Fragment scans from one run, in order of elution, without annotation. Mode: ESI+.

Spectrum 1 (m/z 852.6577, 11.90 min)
- 794.587, 84
- 794.595, 76
- 794.603, 92
- 794.627, 60
- 852.647, 100
- 852.660, 91
- 852.668, 77

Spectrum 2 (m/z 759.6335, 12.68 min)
- 184.067, 10
- 759.630, 100

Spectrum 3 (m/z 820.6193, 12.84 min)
- 762.573, 27
- 762.581, 49
- 762.597, 54
- 762.609, 22
- 762.624, 22
- 820.610, 39
- 820.618, 44
- 820.626, 100

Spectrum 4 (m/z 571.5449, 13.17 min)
- 133.082, 8
- 562.917, 12
- 571.538, 100
- 571.544, 79
- 571.551, 71

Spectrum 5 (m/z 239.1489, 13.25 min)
- 89.054, 10
- 89.062, 15
- 133.083, 25
- 133.090, 20
- 177.111, 20
- 197.099, 5
- 198.125, 5
- 218.970, 5
- 221.101, 5
- 221.120, 5
- 221.147, 5
- 221.187, 5
- 221.231, 5
- 239.151, 100

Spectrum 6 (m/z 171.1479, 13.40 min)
- 72.046, 11
- 89.074, 11
- 129.040, 11
- 171.147, 100

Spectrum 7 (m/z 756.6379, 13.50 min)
- 576.556, 20
- 594.552, 13
- 594.587, 20
- 615.560, 13
- 738.605, 39
- 738.617, 20
- 738.628, 33
- 738.640, 33
- 756.631, 81
- 756.642, 100

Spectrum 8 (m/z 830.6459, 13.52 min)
- 263.163, 7
- 825.648, 14
- 830.636, 100
- 830.653, 93

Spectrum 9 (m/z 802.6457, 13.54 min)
- 184.073, 8
- 802.641, 100
- 802.657, 83

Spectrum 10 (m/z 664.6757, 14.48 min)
- 59.068, 16
- 646.616, 12
- 664.668, 100
- 664.682, 57

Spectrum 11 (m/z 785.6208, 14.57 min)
- 59.065, 7
- 337.276, 15
- 448.346, 15
- 785.615, 93
- 785.623, 100

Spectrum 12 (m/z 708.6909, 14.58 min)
- 59.059, 4
- 605.606, 8
- 650.637, 12
- 708.682, 84
- 708.690, 100
- 708.697, 72

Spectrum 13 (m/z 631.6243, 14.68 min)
- 262.245, 9
- 370.341, 9
- 631.616, 100
- 631.623, 62

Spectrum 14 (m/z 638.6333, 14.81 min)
- 620.604, 17
- 620.611, 25
- 620.622, 37
- 620.632, 23
- 638.631, 100
- 638.642, 49

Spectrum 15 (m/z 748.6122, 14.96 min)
- 59.065, 5
- 748.602, 57
- 748.610, 63
- 748.618, 100

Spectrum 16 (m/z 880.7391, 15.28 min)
- 197.084, 7
- 863.694, 7
- 880.727, 83
- 880.739, 100

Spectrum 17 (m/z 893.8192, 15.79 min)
- 858.689, 6
- 876.718, 6
- 893.811, 100
- 893.823, 75

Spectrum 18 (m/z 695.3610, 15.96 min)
- 59.064, 6
- 695.353, 88
- 695.368, 100

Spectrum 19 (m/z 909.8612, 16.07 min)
- 608.572, 9
- 909.849, 78
- 909.858, 84
- 909.866, 100

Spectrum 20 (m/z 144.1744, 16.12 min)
- 59.064, 10
- 60.046, 15
- 74.098, 15
- 74.103, 10
- 85.101, 10
- 102.090, 30
- 144.173, 100
- 144.178, 60

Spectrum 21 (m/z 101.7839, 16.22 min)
- 58.069, 19
- 58.074, 10
- 60.047, 100
- 60.085, 73
- 74.096, 34
- 74.100, 37
- 74.104, 21

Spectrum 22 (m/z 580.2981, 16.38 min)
- 301.127, 28
- 301.135, 72
- 301.142, 50
- 301.152, 28
- 302.133, 33
- 302.138, 61
- 302.146, 100
- 302.155, 28
- 580.292, 67
- 580.299, 100

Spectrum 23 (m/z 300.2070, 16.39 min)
- 239.146, 13
- 242.054, 9
- 283.160, 26
- 283.165, 35
- 283.170, 52
- 283.177, 100
- 283.186, 30
- 300.211, 13

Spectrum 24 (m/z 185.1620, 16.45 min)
- 81.044, 16
- 84.082, 33
- 124.954, 16
- 142.963, 16
- 143.961, 25
- 166.965, 25
- 167.972, 16
- 185.163, 100

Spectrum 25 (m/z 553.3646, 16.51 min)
- 536.456, 10
- 553.362, 85
- 553.368, 100

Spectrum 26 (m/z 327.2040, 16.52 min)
- 98.987, 51
- 174.988, 92
- 174.992, 92
- 174.996, 84
- 250.994, 75
- 251.001, 100
- 327.199, 43

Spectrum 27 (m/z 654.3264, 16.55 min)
- 637.284, 22
- 637.295, 61
- 637.306, 55
- 637.313, 28
- 637.320, 34
- 654.325, 72
- 654.336, 100

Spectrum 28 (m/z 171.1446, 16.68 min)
- 68.966, 4
- 69.072, 4
- 72.042, 8
- 89.072, 8
- 112.094, 8
- 126.967, 8
- 171.144, 67
- 171.148, 100

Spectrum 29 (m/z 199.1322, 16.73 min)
- 69.071, 14
- 111.114, 24
- 111.121, 24
- 157.972, 24
- 158.006, 24
- 158.013, 100
- 158.018, 29
- 181.983, 19
- 199.130, 86
- 199.134, 95

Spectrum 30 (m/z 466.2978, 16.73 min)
- 302.135, 12
- 393.095, 17
- 408.233, 17
- 433.094, 12
- 449.097, 12
- 449.103, 21
- 449.142, 29
- 449.154, 33
- 466.298, 100
- 466.304, 50

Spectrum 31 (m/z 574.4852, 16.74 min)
- 59.056, 9
- 59.061, 27
- 59.067, 18
- 60.065, 18
- 574.480, 100
- 574.487, 98

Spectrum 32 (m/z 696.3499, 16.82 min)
- 637.307, 14
- 652.206, 14
- 696.351, 79
- 696.358, 100

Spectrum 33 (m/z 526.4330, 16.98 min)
- 468.284, 26
- 468.296, 31
- 468.309, 26
- 509.394, 19
- 526.432, 100

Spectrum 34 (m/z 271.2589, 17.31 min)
- 201.163, 10
- 271.257, 40
- 271.262, 100

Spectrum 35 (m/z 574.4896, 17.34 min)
- 59.062, 20
- 59.067, 27
- 59.074, 13
- 574.484, 100

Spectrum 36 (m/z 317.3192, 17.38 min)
- 59.061, 50
- 102.090, 100
- 256.965, 100
- 317.315, 50
- 317.320, 100

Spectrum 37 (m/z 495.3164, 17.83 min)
- 413.248, 14
- 413.257, 24
- 413.274, 28
- 413.280, 28
- 437.151, 10
- 437.239, 24
- 437.254, 52
- 437.266, 100
- 437.275, 48
- 495.316, 43

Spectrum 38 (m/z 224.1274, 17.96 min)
- 58.063, 3
- 60.084, 6
- 88.117, 6
- 121.076, 3
- 165.048, 6
- 165.056, 12
- 207.159, 9
- 224.124, 76
- 224.130, 100

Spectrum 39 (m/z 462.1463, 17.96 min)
- 341.021, 15
- 429.080, 27
- 429.085, 31
- 429.097, 15
- 445.116, 61
- 445.125, 77
- 445.131, 65
- 462.141, 100
- 462.150, 61

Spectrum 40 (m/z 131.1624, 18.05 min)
- 58.064, 5
- 60.046, 5
- 72.086, 5
- 73.876, 5
- 88.113, 5
- 88.124, 5
- 89.111, 5
- 114.093, 5
- 131.160, 100

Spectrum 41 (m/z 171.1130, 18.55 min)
- 55.058, 16
- 71.072, 16
- 72.045, 33
- 89.068, 16
- 92.048, 16
- 93.052, 16
- 97.060, 16
- 101.106, 16
- 111.057, 16
- 171.113, 100

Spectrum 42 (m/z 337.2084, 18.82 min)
- 59.060, 71
- 59.067, 61
- 292.915, 20
- 337.204, 100

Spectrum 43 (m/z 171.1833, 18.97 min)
- 55.056, 32
- 72.044, 32
- 72.050, 32
- 83.088, 65
- 83.110, 32
- 84.045, 32
- 84.085, 32
- 89.072, 100
- 97.067, 32
- 97.102, 32
- 105.034, 32
- 171.181, 32
- 171.185, 100

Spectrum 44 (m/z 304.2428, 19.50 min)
- 111.114, 38
- 111.119, 46
- 113.057, 100
- 113.060, 92
- 199.161, 46
- 199.165, 73
- 199.173, 54
- 287.148, 92
- 287.219, 54
- 287.227, 46
- 304.240, 38

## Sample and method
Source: Homo sapiens
Preparation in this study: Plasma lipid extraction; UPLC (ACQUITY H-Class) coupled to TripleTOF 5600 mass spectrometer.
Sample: clinical group: cervical intraepithelial neoplasia grade 1; material: plasma
Title: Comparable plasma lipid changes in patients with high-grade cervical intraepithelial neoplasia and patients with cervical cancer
